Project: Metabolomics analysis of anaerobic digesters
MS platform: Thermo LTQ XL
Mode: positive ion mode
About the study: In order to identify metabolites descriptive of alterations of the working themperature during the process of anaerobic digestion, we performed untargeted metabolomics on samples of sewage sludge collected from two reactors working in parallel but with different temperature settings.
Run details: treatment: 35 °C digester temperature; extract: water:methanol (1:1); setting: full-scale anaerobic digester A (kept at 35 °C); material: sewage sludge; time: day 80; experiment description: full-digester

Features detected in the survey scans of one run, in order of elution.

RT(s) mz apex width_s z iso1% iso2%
939 98.000 8.5e3 11 - - -
939 218.974 7.7e3 7 - - -
939 302.305 7.3e3 8 - - -
940 158.012 2.1e5 4 - - -
941 358.368 7.4e3 10 - - -
942 325.072 1.4e4 4 - - -
942 420.279 8.2e3 13 - - -
943 435.250 2.9e4 106 - - -
943 463.302 2.4e4 20 - - -
943 59.059 1.4e4 6 - - -
943 286.120 1.1e4 10 - - -
943 436.945 8.6e3 13 - - -
943 59.067 8.0e3 24 - - -
943 164.103 2.6e4 13 - - -
943 611.355 1.3e4 8 - - -
943 200.031 1.2e4 12 - - -
943 217.104 7.9e3 10 - - -
944 158.012 2.2e5 4 - - -
944 288.117 8.6e3 14 - - -
945 77.071 2.5e4 22 - - -
945 166.114 1.1e4 14 - - -
945 411.321 8.9e3 16 - - -
945 130.058 7.9e3 9 - - -
946 124.086 1.3e4 12 - - -
947 159.999 1.3e4 42 - - -
948 153.090 1.3e4 39 - - -
948 358.367 1.2e4 9 - - -
948 195.122 9.9e3 14 - - -
949 202.019 1.3e4 25 - - -
949 139.990 8.9e3 15 - - -
949 65.019 8.8e3 12 - - -
950 164.100 1.3e4 21 - - -
950 277.477 1.3e4 37 - - -
950 155.154 1.0e4 28 - - -
950 165.116 7.9e3 13 - - -
951 112.895 1.8e4 10 - - -
951 309.099 1.1e4 8 - - -
952 130.159 1.5e5 70 - - -
952 104.992 1.9e4 35 - - -
952 167.110 7.8e3 7 - - -
952 83.060 7.7e3 8 - - -
952 200.018 2.6e4 12 - - -
952 164.122 8.0e3 9 - - -
953 98.975 2.5e4 6 - - -
953 200.042 1.3e4 14 - - -
953 183.976 8.8e3 11 - - -
953 200.008 7.7e3 8 - - -
954 197.955 1.3e4 17 - - -
954 59.062 1.3e4 15 - - -
954 274.274 1.0e4 63 - - -
954 202.055 8.6e3 7 - - -
955 282.013 1.1e4 20 - - -
955 286.107 8.5e3 8 - - -
955 260.956 7.3e3 8 - - -
956 81.987 4.7e4 18 - - -
956 200.031 1.3e4 24 - - -
956 193.142 9.3e3 7 - - -
956 165.013 7.8e3 8 - - -
957 136.940 1.6e5 118 - - -
957 325.072 2.2e4 7 - - -
957 480.279 1.5e4 8 - - -
957 163.132 9.6e3 10 - - -
957 218.974 9.2e3 11 - - -
957 420.280 8.6e3 8 - - -
957 177.007 8.1e3 6 - - -
958 117.113 1.7e4 36 - - -
958 567.328 1.4e4 51 - - -
959 268.097 2.5e4 5 - - -
959 112.895 2.3e4 27 - - -
959 139.986 1.5e4 8 - - -
959 321.131 1.3e4 13 - - -
959 207.159 1.0e4 10 - - -
960 288.117 8.7e3 5 - - -
960 546.398 8.7e3 9 - - -
960 259.060 7.4e3 10 - - -
960 138.938 2.2e4 19 - - -
960 200.014 1.4e4 12 - - -
960 168.122 1.0e4 19 - - -
960 146.099 9.6e3 27 - - -
960 158.000 7.8e3 15 - - -
961 101.071 6.2e4 165 - - -
961 146.980 1.9e4 16 - - -
961 146.093 1.7e4 4 - - -
961 131.162 1.2e4 25 - - -
962 98.975 2.6e4 21 - - -
962 166.113 1.6e4 19 - - -
962 302.305 1.2e4 29 - - -
963 158.012 1.8e5 37 - - -
963 287.116 7.6e4 83 - - -
963 118.086 2.4e4 6 - - -
963 158.985 2.1e4 19 - - -
963 165.115 1.0e4 33 - - -
964 114.091 2.1e4 10 - - -
965 286.119 1.3e4 6 - - -
965 267.171 1.2e4 17 - - -
965 193.142 1.2e4 11 - - -
965 496.955 8.1e3 10 - - -
966 268.103 1.2e4 7 - - -
966 411.321 9.7e3 31 - - -
967 81.987 5.0e4 36 - - -
967 241.528 8.8e3 12 - - -
968 158.996 3.2e5 13 - - -
968 105.042 1.5e4 19 - - -
968 200.042 1.0e4 11 - - -
968 204.141 1.0e4 16 - - -
968 546.400 1.0e4 6 - - -
968 197.960 1.0e4 15 - - -
969 131.117 8.4e3 7 - - -
970 60.057 1.2e4 94 - - -
971 163.132 7.9e3 5 - - -
972 164.140 1.2e4 18 - - -
972 256.945 1.1e4 30 - - -
973 81.520 1.6e4 12 - - -
973 191.022 1.0e4 33 - - -
973 372.347 9.9e3 6 - - -
973 251.185 8.3e3 6 - - -
974 77.071 2.7e4 41 - - -
974 414.321 2.2e4 24 1 27 -
974 164.079 1.3e4 30 - - -
974 146.094 1.1e4 9 - - -
974 306.263 1.1e4 12 - - -
974 391.224 9.3e3 15 - - -
975 480.280 1.2e4 14 - - -
975 286.107 9.9e3 14 - - -
975 307.488 9.3e3 10 - - -
975 321.957 8.7e3 13 - - -
975 100.112 8.2e3 7 - - -
976 242.284 5.6e4 359 - - -
976 200.018 2.8e4 16 - - -
976 139.991 1.3e4 46 - - -
976 155.154 1.2e4 24 - - -
976 200.032 1.0e4 13 - - -
976 59.066 9.0e3 14 - - -
976 83.060 7.9e3 6 - - -
976 59.053 7.8e3 17 - - -
976 109.076 7.3e3 12 - - -
977 146.093 2.8e4 6 - - -
977 358.367 9.4e3 18 - - -
977 98.000 8.8e3 15 - - -
979 326.066 1.5e4 36 - - -
979 194.568 9.5e3 62 - - -
979 356.472 8.0e3 8 - - -
980 164.106 4.7e4 13 - - -
980 279.159 2.2e4 26 - - -
980 200.013 1.2e4 6 - - -
980 286.108 1.0e4 9 - - -
980 183.975 8.0e3 8 - - -
981 223.005 1.8e4 105 - - -
981 80.993 1.7e4 8 - - -
981 288.117 9.8e3 13 - - -
981 143.994 8.5e3 19 - - -
981 223.010 7.8e3 15 - - -
982 124.094 2.3e4 15 - - -
982 98.975 1.8e4 11 - - -
982 181.978 1.7e4 48 - - -
982 158.985 1.5e4 28 - - -
982 241.528 1.3e4 24 - - -
982 193.143 8.7e3 14 - - -
983 117.113 1.7e4 12 - - -
983 200.014 1.3e4 19 - - -
983 256.951 1.0e4 24 - - -
984 114.091 1.5e4 18 - - -
984 261.047 8.5e3 5 - - -
984 64.015 8.0e3 23 - - -
984 87.091 8.6e4 37 - - -
984 112.895 2.2e4 6 - - -
984 114.892 8.9e3 15 - - -
985 98.975 2.3e4 5 - - -
985 138.938 1.8e4 21 - - -
985 197.955 1.1e4 29 - - -
985 81.520 8.9e3 29 - - -
986 105.042 2.0e4 45 - - -
986 198.951 1.7e4 9 - - -
986 326.067 1.3e4 12 - - -
986 268.103 1.0e4 8 - - -
986 150.094 8.5e3 6 - - -
986 267.171 7.9e3 9 - - -
987 309.096 9.4e3 7 - - -
987 480.279 9.1e3 12 - - -
988 325.073 1.7e4 14 - - -
988 261.130 1.0e4 6 - - -
988 164.140 9.4e3 10 - - -
989 287.116 7.0e4 4 - - -
989 139.989 1.1e4 26 - - -
989 321.130 9.0e3 12 - - -
989 330.336 8.1e3 29 - - -
990 218.033 3.3e5 53 - - -
990 502.372 2.4e4 10 - - -
990 98.975 2.4e4 6 - - -
990 200.028 1.9e4 21 - - -
990 182.947 8.0e3 6 - - -
990 406.202 7.5e3 5 - - -
991 158.996 2.7e5 18 - - -
991 176.139 2.5e4 45 - - -
991 208.990 1.7e4 19 - - -
991 153.089 1.1e4 37 - - -
991 96.921 1.0e4 25 - - -
991 200.030 8.5e3 12 - - -
991 167.110 8.2e3 16 - - -
992 74.096 1.4e5 83 - - -
992 287.115 6.6e4 8 - - -
992 242.087 9.4e3 29 - - -
992 200.042 1.3e4 28 - - -
992 191.022 7.8e3 16 - - -
993 164.120 1.4e4 42 - - -
993 222.026 7.9e3 11 - - -
994 182.991 9.9e3 10 - - -
994 163.132 9.8e3 16 - - -
994 114.091 9.7e3 7 - - -
995 104.992 2.0e4 22 - - -
995 61.047 1.4e4 31 - - -
995 358.367 8.7e3 14 - - -
996 287.116 6.7e4 12 - - -
996 164.107 5.9e4 5 - - -
996 200.027 3.0e4 37 - - -
996 105.042 1.8e4 30 - - -
996 131.162 1.2e4 31 - - -
996 286.121 1.2e4 6 - - -
996 193.143 9.9e3 19 - - -
996 200.032 9.2e3 9 - - -
997 117.113 1.8e4 12 - - -
997 277.477 1.1e4 29 - - -
997 261.047 8.6e3 12 - - -
997 143.994 8.4e3 26 - - -
998 480.279 1.2e4 16 - - -
999 286.106 9.1e3 11 - - -
1000 166.114 1.1e4 23 - - -
1000 118.086 3.4e4 38 - - -
1000 307.488 9.4e3 7 - - -
1000 200.013 9.2e3 17 - - -
1001 164.119 1.4e4 20 - - -
1001 326.067 1.3e4 18 - - -
1001 59.062 9.9e3 9 - - -
1001 217.104 7.3e3 21 - - -
1002 306.263 9.1e3 11 - - -
1003 164.107 5.4e4 11 - - -
1003 146.093 1.8e4 34 - - -
1003 139.992 1.1e4 9 - - -
1003 302.305 1.1e4 17 - - -
1003 524.305 9.2e3 16 - - -
1003 114.892 8.6e3 12 - - -
1003 195.122 8.2e3 12 - - -
1004 183.975 9.9e3 30 - - -
1005 158.996 2.4e5 22 - - -
1005 158.012 1.5e5 36 - - -
1005 136.940 1.3e5 7 - - -
1005 114.091 1.1e4 6 - - -
1005 207.159 1.0e4 41 - - -
1006 98.975 2.3e4 6 - - -
1006 83.060 1.2e4 7 - - -
1007 225.002 1.3e4 60 - - -
1007 204.141 1.1e4 14 - - -
1007 164.120 1.0e4 4 - - -
1008 325.072 1.6e4 25 - - -
1008 124.086 1.1e4 9 - - -
1008 159.999 9.5e3 7 - - -
1009 227.001 7.3e3 17 - - -
1009 124.094 2.8e4 19 - - -
1009 104.992 2.7e4 19 - - -
1010 287.116 7.2e4 9 - - -
1010 158.985 1.8e4 12 - - -
1010 155.154 1.1e4 10 - - -
1010 239.105 7.4e3 8 - - -
1011 204.994 4.8e4 122 - - -
1012 180.994 1.4e4 71 - - -
1012 474.974 1.1e4 25 - - -
1013 117.113 1.6e4 23 - - -
1013 273.167 7.6e3 10 - - -
1014 268.097 1.4e4 37 - - -
1014 83.060 9.3e3 14 - - -
1015 165.109 1.9e5 62 - - -
1015 96.921 1.1e4 33 - - -
1015 183.061 9.5e3 6 - - -
1016 287.116 6.3e4 4 - - -
1016 59.061 3.2e4 18 - - -
1016 98.975 1.8e4 7 - - -
1016 200.018 1.7e4 15 - - -
1016 158.985 1.6e4 5 - - -
1016 200.028 1.5e4 4 - - -
1016 109.076 9.1e3 16 - - -
1016 240.015 7.7e3 13 - - -
1017 81.987 4.9e4 29 - - -
1017 114.091 1.6e4 26 - - -
1017 256.952 1.2e4 33 - - -
1017 167.963 2.2e4 31 - - -
1017 165.115 8.8e3 8 - - -
1017 139.991 8.5e3 20 - - -
1017 197.955 8.4e3 24 - - -
1017 72.879 8.1e3 18 - - -
1018 105.042 1.8e4 28 - - -
1018 274.274 1.1e4 20 - - -
1018 124.086 1.0e4 46 - - -
1018 164.099 1.0e4 20 - - -
1018 307.488 9.5e3 9 - - -
1018 191.022 7.7e3 18 - - -
1021 267.172 1.1e4 13 - - -
1022 98.975 1.4e4 4 - - -
1022 164.140 1.3e4 25 - - -
1024 524.305 7.6e3 8 - - -
1025 200.028 1.7e4 15 - - -
1026 158.996 1.9e5 18 - - -
1026 114.892 1.1e4 19 - - -
1026 163.132 7.4e3 14 - - -
1027 200.019 2.4e4 14 - - -
1027 298.994 1.1e4 68 - - -
1027 391.224 8.7e3 19 - - -
1027 143.994 7.3e3 6 - - -
1028 183.061 1.0e4 15 - - -
1029 124.095 1.8e4 6 - - -
1029 59.062 7.6e3 10 - - -
1029 81.520 7.3e3 20 - - -
1030 287.116 7.8e4 18 - - -
1030 104.992 1.2e4 8 - - -
1030 207.159 8.8e3 12 - - -
1030 159.999 8.6e3 8 - - -
1030 83.060 7.4e3 9 - - -
1031 81.987 3.8e4 8 - - -
1032 146.099 7.5e3 20 - - -
1033 98.975 1.6e4 12 - - -
1033 193.143 1.3e4 10 - - -
1033 321.957 1.1e4 39 - - -
1033 191.022 7.5e3 7 - - -
1034 165.965 3.5e4 84 - - -
1034 112.896 2.1e4 7 - - -
1034 208.990 1.8e4 21 - - -
1035 136.940 1.2e5 127 - - -
1035 141.005 1.2e4 19 - - -
1035 546.398 8.7e3 38 - - -
1035 200.042 8.3e3 12 - - -
1036 474.974 9.6e3 5 - - -
1036 262.981 8.5e3 26 - - -
1037 104.106 1.6e4 18 - - -
1038 287.116 8.2e4 16 - - -
1038 117.113 1.7e4 55 - - -
1038 455.347 1.7e4 60 - - -
1039 158.996 1.6e5 7 - - -
1039 158.012 1.1e5 75 - - -
1039 166.113 1.0e4 32 - - -
1040 241.528 1.0e4 28 - - -
1040 358.367 8.9e3 32 - - -
1040 420.280 8.8e3 31 - - -
1041 200.019 2.6e4 29 - - -
1041 183.975 7.8e3 5 - - -
1042 80.993 1.5e4 21 - - -
1042 109.076 1.1e4 8 - - -
1042 184.046 9.8e3 7 - - -
1042 79.991 8.4e3 11 - - -
1042 118.086 2.0e4 10 - - -
1042 98.975 1.7e4 10 - - -
1042 480.279 1.0e4 34 - - -
1042 200.031 7.9e3 12 - - -
1044 206.991 3.5e4 103 - - -
1044 200.028 1.3e4 20 - - -
1045 165.050 7.8e3 19 - - -
1046 158.996 1.7e5 13 1 5 -
1046 326.067 1.3e4 56 - - -
1046 61.047 1.2e4 37 - - -
1046 240.015 8.8e3 14 - - -
1047 180.978 7.2e4 94 - - -
1047 200.026 2.7e4 9 - - -
1047 114.091 1.9e4 16 - - -
1047 567.328 1.8e4 12 - - -
1047 98.975 1.7e4 16 - - -
1047 131.162 1.2e4 8 - - -
1047 60.057 1.0e4 86 - - -
1048 256.939 1.6e4 8 - - -
1048 227.001 1.2e4 19 - - -
1048 163.132 8.3e3 13 - - -
1049 146.094 1.6e4 9 - - -
1050 139.990 8.5e3 28 - - -
1050 241.528 9.3e3 8 - - -
1051 242.087 1.1e4 54 - - -
1051 191.022 7.8e3 9 - - -
1053 155.154 1.2e4 18 - - -
1054 105.042 1.8e4 24 - - -
1054 114.091 1.3e4 17 - - -
1054 168.122 1.0e4 26 - - -
1054 474.974 9.3e3 15 - - -
1055 546.399 9.6e3 10 - - -
1056 273.166 7.3e3 7 - - -
1057 59.061 2.4e4 6 - - -
1057 183.061 8.6e3 19 - - -
1057 146.099 7.3e3 12 - - -
1058 77.071 2.2e4 14 - - -
1058 286.120 2.1e4 11 - - -
1058 325.072 1.8e4 24 - - -
1058 459.350 7.4e3 7 - - -
1059 130.158 1.4e5 245 - - -
1059 317.989 1.1e4 4 - - -
1059 167.110 7.7e3 5 - - -
1059 193.143 1.1e4 14 - - -
1059 168.122 1.0e4 11 - - -
1059 358.368 9.1e3 16 - - -
1061 81.987 4.5e4 36 - - -
1061 146.094 1.7e4 8 - - -
1061 377.007 1.1e4 11 - - -
1061 81.520 7.9e3 10 - - -
1061 321.957 7.5e3 21 - - -
1061 200.042 7.4e3 21 - - -
1062 199.180 9.9e3 13 - - -
